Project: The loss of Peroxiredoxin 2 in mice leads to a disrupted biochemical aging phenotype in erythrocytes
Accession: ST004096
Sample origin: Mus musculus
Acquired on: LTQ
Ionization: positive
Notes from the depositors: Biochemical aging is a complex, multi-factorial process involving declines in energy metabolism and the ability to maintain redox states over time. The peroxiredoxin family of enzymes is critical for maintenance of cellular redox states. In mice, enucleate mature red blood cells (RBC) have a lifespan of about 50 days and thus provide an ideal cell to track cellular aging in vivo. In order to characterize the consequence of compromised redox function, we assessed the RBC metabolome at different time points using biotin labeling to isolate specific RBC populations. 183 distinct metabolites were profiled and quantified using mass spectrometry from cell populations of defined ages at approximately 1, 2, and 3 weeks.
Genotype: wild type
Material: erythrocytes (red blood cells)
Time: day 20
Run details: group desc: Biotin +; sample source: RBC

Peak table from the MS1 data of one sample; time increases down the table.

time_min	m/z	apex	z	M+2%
5.05	207.0	4.8e4	-	-
5.05	316.2	4.2e4	-	-
5.05	295.2	3.0e4	-	-
5.05	714.7	2.7e4	-	-
5.05	428.2	2.6e4	-	-
5.05	308.2	2.1e4	-	-
5.05	371.4	1.9e4	-	-
5.05	374.2	1.7e4	-	-
5.05	689.4	1.5e4	-	-
5.06	326.4	6.8e4	-	-
5.06	605.5	6.5e4	1	-
5.06	600.3	5.9e4	1	-
5.06	561.4	4.3e4	1	-
5.06	644.3	3.7e4	1	-
5.06	649.5	3.7e4	-	-
5.06	834.7	3.4e4	1	-
5.06	373.3	3.0e4	-	-
5.06	693.5	2.4e4	-	-
5.06	856.5	1.8e4	-	-
5.06	473.1	1.4e4	-	-
5.06	829.3	1.2e4	-	-
5.06	618.4	1.2e4	-	-
5.06	494.5	1.1e4	-	-
5.06	549.4	1.0e4	-	-
5.06	214.3	8.4e4	-	-
5.06	686.4	6.2e4	1	-
5.06	281.2	4.6e4	-	-
5.06	556.2	4.5e4	-	-
5.06	730.5	1.3e4	-	-
5.07	237.2	7.9e4	1	-
5.07	219.2	2.3e4	-	-
5.07	827.9	1.8e4	-	-
5.07	657.1	1.7e4	-	-
5.07	807.5	1.5e4	-	-
5.07	477.2	1.4e4	-	-
5.08	412.2	7.3e4	-	-
5.08	386.5	1.7e4	-	-
5.08	840.2	1.4e4	-	-
5.08	574.0	1.3e4	-	-
5.08	482.2	1.2e4	-	-
